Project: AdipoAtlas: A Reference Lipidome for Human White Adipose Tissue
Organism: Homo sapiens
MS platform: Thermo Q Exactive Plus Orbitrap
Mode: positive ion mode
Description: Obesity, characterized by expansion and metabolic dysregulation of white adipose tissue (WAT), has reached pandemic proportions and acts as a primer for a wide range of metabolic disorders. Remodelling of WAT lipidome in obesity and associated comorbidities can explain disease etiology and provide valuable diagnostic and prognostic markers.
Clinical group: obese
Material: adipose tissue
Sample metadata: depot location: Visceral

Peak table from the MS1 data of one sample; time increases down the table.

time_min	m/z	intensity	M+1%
6.57	1175.362	5.5e5	95
6.57	798.637	5.4e5	48
6.57	1173.347	2.4e5	144
6.57	771.573	2.0e6	55
6.57	778.535	1.6e6	54
6.57	783.069	1.3e6	66
6.57	800.652	4.3e5	-
6.57	792.569	3.8e5	106
6.57	777.542	3.6e5	-
6.57	760.653	3.0e5	-
6.57	820.053	2.5e5	-
6.57	794.510	2.2e5	-
6.57	1159.875	1.8e5	-
6.58	782.060	1.6e6	-
6.58	398.762	1.5e6	60
6.58	862.554	1.3e6	62
6.58	399.770	1.3e6	63
6.58	1149.850	4.7e5	107
6.58	763.491	3.7e5	-
6.58	478.329	2.2e5	-
6.58	207.159	1.8e5	-
6.59	781.052	9.1e5	-
6.59	190.144	6.3e5	-
6.59	779.582	5.7e5	-
6.59	748.575	3.8e5	-
6.59	858.552	3.8e5	63
6.59	193.986	3.6e5	-
6.59	214.095	3.4e5	-
6.59	489.315	3.3e5	94
6.59	1159.339	2.7e5	121
6.59	529.682	1.9e5	-
6.60	770.568	2.2e6	72
6.60	778.551	7.7e5	97
6.60	1151.865	3.8e5	-
6.60	189.891	3.4e5	-
6.60	1157.861	3.3e5	114
6.60	773.080	3.2e5	-
6.60	190.395	3.0e5	-
6.60	816.623	1.8e5	-
6.61	770.061	8.6e5	-
6.61	734.558	7.1e5	-
6.61	189.640	6.0e5	-
6.61	1149.347	3.4e5	-
6.61	802.667	3.2e5	-
6.61	723.489	2.2e5	-
6.62	184.073	1.8e6	-
6.62	784.570	1.3e6	-
6.62	768.089	1.1e6	32
6.62	778.573	6.3e5	144
6.62	778.045	4.5e5	-
6.62	856.537	3.8e5	58
6.63	758.605	1.4e6	50
6.63	199.189	8.5e5	-
6.63	767.081	7.3e5	54
6.63	704.558	6.4e5	39
6.63	761.624	5.0e5	-
6.63	776.072	4.1e5	57
6.63	553.701	3.7e5	-
6.63	758.513	3.3e5	-
6.63	188.401	2.9e5	-
6.63	1146.867	2.8e5	89
6.63	298.347	2.1e5	-
6.63	554.369	1.9e5	-
6.63	774.638	1.6e6	44
6.63	732.588	5.5e5	-
6.63	767.543	4.1e5	-
6.63	780.085	3.5e5	-
6.63	1147.834	2.9e5	77
6.63	803.671	2.9e5	-
6.63	739.597	2.5e5	-
6.64	768.551	1.4e6	-
6.64	396.284	6.9e5	31
6.64	778.073	5.7e5	-
6.64	774.587	5.6e5	-
6.64	766.535	3.9e5	-
6.64	857.598	3.5e5	-
6.64	765.065	3.1e5	-
6.65	712.525	4.1e5	-
6.65	764.535	2.9e5	90
6.65	183.136	2.2e5	-
6.66	770.509	7.3e5	51
6.66	759.069	6.3e5	-
6.66	765.542	5.5e5	-
6.66	757.054	5.1e5	-
6.66	753.525	4.9e5	-
6.66	755.082	3.9e5	-
6.66	563.069	3.6e5	100
6.67	767.575	9.5e5	-
6.67	768.044	3.6e5	-
6.67	733.592	2.9e5	-
6.67	391.772	2.5e5	66
6.67	774.529	2.4e5	-
6.67	830.700	2.2e5	-
6.67	1146.363	2.1e5	-
6.68	758.061	7.7e5	-
6.68	746.062	5.0e5	-
6.68	214.084	4.5e5	-
6.68	559.367	4.3e5	-
6.68	753.036	2.3e5	147
6.68	740.520	2.2e5	-
6.68	235.012	2.1e5	-
6.68	754.073	1.9e5	-
6.69	752.520	8.4e5	-
6.69	745.054	4.6e5	-
6.69	766.044	3.5e5	74
6.69	387.263	3.5e5	-
6.69	755.584	2.7e5	73
6.69	392.780	2.2e5	-
6.69	395.767	2.1e5	-
6.70	718.539	1.9e6	31
6.70	742.536	1.5e6	-
6.70	772.525	1.1e6	54
6.70	769.052	1.1e6	110
6.70	749.626	9.2e5	-
6.70	832.537	4.7e5	49
6.70	183.640	4.3e5	-
6.70	836.538	4.2e5	52
6.70	808.020	4.2e5	-
6.70	800.580	4.2e5	-
6.70	730.573	3.1e5	-
6.70	798.563	2.8e5	-
6.70	763.067	2.0e5	106
6.70	183.891	2.0e5	-
6.70	568.711	1.8e5	-
6.70	766.073	3.1e5	-
6.70	763.994	2.9e5	83
6.70	170.027	2.4e5	-
6.71	386.762	7.5e5	-
6.71	385.754	5.1e5	61
6.71	214.096	4.2e5	-
6.71	752.535	3.0e5	-
6.71	215.096	2.5e5	-
6.71	755.037	2.2e5	-
6.72	838.555	7.7e5	56
6.72	743.540	6.9e5	-
6.72	807.518	4.7e5	42
6.72	732.046	2.2e5	-
6.72	750.629	2.1e5	-
6.72	744.044	2.0e5	-
6.72	801.583	1.8e5	-
6.73	748.623	1.4e6	-
6.73	726.505	4.9e5	42
6.73	756.044	4.8e5	-
6.73	744.494	4.2e5	56
6.73	824.576	2.6e5	-
6.73	372.746	2.4e5	-
6.73	741.526	2.4e5	-
6.73	739.527	1.8e5	69
6.74	743.037	2.3e5	-
6.74	553.726	2.2e5	-
6.74	407.275	2.0e5	-
6.74	568.376	1.9e5	-
6.75	531.325	3.7e5	44
6.75	810.523	3.2e5	55
6.76	692.523	5.9e5	48
6.76	430.229	2.5e5	-
6.76	773.551	1.7e5	-
6.76	544.692	3.5e5	-
6.76	291.075	3.0e5	-
6.76	814.559	2.0e5	-
6.76	379.772	1.9e5	65
6.77	706.573	6.4e5	37
6.77	298.186	6.3e5	15
6.77	235.118	1.8e5	-
6.77	182.118	1.7e5	-
6.78	297.092	1.7e6	-
6.78	291.084	4.1e5	-
6.78	379.095	2.0e5	-
6.79	692.559	1.4e6	45
6.79	678.507	1.2e6	38
6.79	228.069	5.4e5	-
6.79	544.357	4.1e5	-
6.79	772.549	3.2e5	-
6.80	344.985	7.8e5	-
6.80	714.541	2.9e5	57
6.80	700.489	2.7e5	46
6.80	426.988	2.7e5	-
6.80	313.066	2.4e5	-
6.81	776.580	3.4e5	-
6.81	298.096	2.2e5	-
6.82	202.994	6.2e5	-
6.82	282.950	4.7e5	-
6.82	362.957	4.0e5	-
6.82	412.778	1.9e5	-
6.82	257.147	1.9e5	-
6.83	280.954	9.9e5	-
6.83	496.304	8.6e5	50
6.83	156.042	6.1e5	-
6.83	774.565	5.9e5	53
6.83	796.546	2.2e5	-
6.84	175.985	1.5e6	-
6.84	247.004	3.6e5	-
6.85	164.967	2.5e5	-
6.86	497.307	1.8e5	-
6.87	159.970	2.1e6	-
6.87	198.989	7.7e5	-
6.88	177.981	6.0e5	-
6.88	217.050	3.5e5	-
6.88	201.072	2.9e5	-
6.89	158.973	8.9e5	-
6.89	161.968	3.2e5	-
6.89	245.079	2.3e5	-
6.89	568.711	1.8e5	-
6.89	193.986	3.9e5	-
6.89	214.095	3.8e5	-
6.89	520.795	2.1e5	58
6.90	262.982	1.9e6	7
6.90	518.819	6.9e5	-
6.90	176.023	6.5e5	-
6.94	211.013	1.1e6	5
6.95	179.035	3.2e5	-
6.95	529.682	1.8e5	-
6.95	578.079	2.1e5	-
6.96	785.506	3.4e5	86
6.97	200.005	6.4e5	-
6.97	198.951	3.9e5	-
6.97	239.978	2.3e5	-
6.97	153.064	2.1e5	-
7.00	577.745	2.8e5	-
7.00	338.968	1.9e5	-
7.01	790.559	4.3e5	-
7.01	153.114	2.2e5	-
7.03	162.969	5.2e5	-
7.04	222.005	1.2e6	-
7.04	183.062	8.0e5	-
7.04	559.033	4.2e5	22
7.04	511.328	3.5e5	44
7.04	829.532	2.6e5	45
7.04	791.563	2.3e5	23
7.04	218.937	1.8e5	-
7.04	559.702	1.7e5	54
7.05	199.039	1.8e6	8
7.10	830.034	2.4e5	30
7.11	211.013	1.0e6	-
7.11	474.291	2.4e5	55
7.14	166.084	4.2e5	-
7.14	474.255	1.8e5	-
7.16	235.913	2.2e5	-
7.16	553.338	2.1e5	47
7.16	542.808	2.1e5	68
7.18	184.145	5.6e5	-
7.19	170.129	4.3e5	-
7.21	199.999	1.1e6	-
7.21	165.051	2.1e6	-
7.21	518.318	1.4e6	17
7.22	341.119	1.2e6	13
7.22	297.991	2.7e5	-
7.22	678.471	2.4e5	39
7.23	342.212	9.0e5	19
7.23	335.110	5.8e5	15
7.23	177.055	5.5e5	-
7.23	223.097	3.4e5	-
7.24	232.120	4.0e5	-
7.24	335.102	2.5e5	-
7.24	173.079	2.2e5	-
7.25	158.154	7.8e5	-
7.25	544.357	2.9e5	63
7.25	233.915	2.7e5	-
7.26	676.455	1.9e5	47
7.27	167.049	3.4e5	-
7.28	171.149	5.3e5	-
7.28	166.052	3.1e5	-
7.30	186.996	8.0e5	-
7.30	158.973	7.8e5	-
7.31	540.331	1.7e6	18
7.31	210.058	8.2e5	-
7.31	315.964	2.3e5	-
7.31	592.420	2.2e5	109
7.32	807.519	2.9e5	80
7.34	540.832	9.7e5	-
7.36	650.439	8.6e5	33
7.36	427.327	4.0e5	56
7.39	573.708	4.0e5	89
7.39	817.707	3.4e5	-
7.39	851.545	2.1e5	45
7.41	186.996	6.8e5	-
7.41	189.073	2.9e5	-
7.42	574.377	1.9e5	-
7.45	204.134	3.1e5	-
7.46	789.685	1.3e6	50
7.46	803.701	2.4e5	-
7.46	818.720	2.0e5	-
7.46	636.424	1.7e5	-
7.48	533.341	3.0e5	47
7.50	165.051	2.0e6	-
7.50	761.653	1.2e6	49
7.50	731.606	4.2e5	51
7.50	496.304	3.6e5	28
7.50	184.073	2.8e5	-
7.50	588.384	2.7e5	-
7.51	851.641	1.0e6	52
7.51	849.624	6.4e5	53
7.51	839.701	6.0e5	49
7.51	755.604	5.3e5	44
7.51	825.685	4.7e5	46
7.51	563.347	4.0e5	-
7.51	849.682	2.7e5	53
7.51	200.023	2.4e5	-
7.52	835.160	2.6e5	76
7.52	589.052	1.8e5	-
7.53	386.288	2.0e5	-
7.54	425.312	1.4e6	53
7.54	841.716	6.4e5	63
7.54	418.331	4.0e5	-
7.54	559.033	3.1e5	-
7.54	831.651	2.6e5	102
7.54	434.298	2.5e5	-
7.56	426.821	1.4e6	-
7.57	435.306	4.7e5	-
7.58	159.970	1.5e6	-
7.58	186.995	2.3e5	-
7.58	418.832	2.3e5	-
7.59	821.650	5.8e5	-
7.59	719.606	3.1e5	48
7.59	829.531	2.5e5	74
7.59	215.096	1.9e5	-
7.59	827.700	1.6e6	55
7.59	797.653	6.4e5	-
7.59	419.311	2.9e5	81
7.59	911.653	2.2e5	45
7.60	372.272	3.4e5	43
7.60	435.807	2.5e5	-
7.62	214.085	5.4e5	-
7.62	822.654	3.2e5	-
7.62	823.609	2.0e5	51
7.63	159.970	1.4e6	-
7.63	813.644	2.8e5	-
7.63	436.303	2.3e5	-
7.63	421.290	2.1e5	-
7.63	819.144	1.9e5	126
7.64	783.638	1.5e6	49
7.64	807.635	1.5e6	54
7.64	727.573	1.1e6	46
7.64	798.656	3.0e5	-
7.64	420.319	2.6e5	-
7.64	607.095	1.9e5	-
7.64	743.546	1.7e5	51
7.65	412.304	9.5e5	46
7.66	214.095	4.5e5	-
7.66	170.027	2.0e5	-
7.66	818.641	2.0e5	-
7.67	825.624	3.2e5	-
7.68	771.638	1.0e6	51
7.68	829.716	4.7e5	56
7.68	691.575	2.1e5	57
7.68	820.151	1.7e5	68
7.69	737.641	1.4e6	-
7.69	779.603	6.4e5	49
7.69	823.667	5.2e5	65
7.69	838.686	4.3e5	24
7.69	433.825	3.4e5	-
7.69	434.327	3.4e5	-
7.69	795.635	3.3e5	53
7.69	559.367	3.1e5	-
7.69	776.603	2.7e5	-
7.70	165.051	1.6e6	-
7.70	677.559	8.9e5	43
7.71	413.312	8.2e5	62
7.71	831.695	6.6e5	57
7.71	398.288	4.2e5	57
7.71	797.593	2.0e5	-
7.72	781.620	1.9e6	44
7.72	388.801	1.0e6	54
7.72	837.682	7.7e5	-
7.72	818.709	3.6e5	-
7.72	588.718	3.1e5	-
7.72	442.811	1.9e5	56
7.72	777.604	1.7e5	-
7.72	873.558	1.7e5	44
7.72	399.296	6.3e5	68
7.72	214.095	4.7e5	-
7.72	158.118	2.2e5	-
7.72	805.634	1.9e5	-
7.74	159.970	1.3e6	7
7.74	427.328	3.2e5	68
7.75	743.606	5.3e5	40
7.75	419.809	2.7e5	-
7.75	778.610	2.0e5	-
7.75	425.836	1.9e5	-
7.77	158.013	1.3e6	-
7.77	385.280	1.0e6	46
7.77	214.085	5.0e5	-
7.77	384.774	3.2e5	-
7.77	215.096	2.3e5	-
7.77	764.595	2.3e5	82
7.77	793.127	1.8e5	-
7.78	767.603	2.4e5	-
7.78	751.572	1.0e6	48
7.78	405.794	4.3e5	48
7.78	769.562	3.7e5	45
7.78	397.805	2.2e5	-
7.78	779.112	1.9e5	-
7.78	829.573	1.8e5	45
7.78	767.547	1.7e5	-
7.79	384.272	4.9e5	-
7.80	300.301	4.6e5	-
7.80	750.579	2.3e5	89
7.80	454.389	2.2e5	31
7.81	159.970	1.3e6	-
7.81	171.149	5.1e5	-
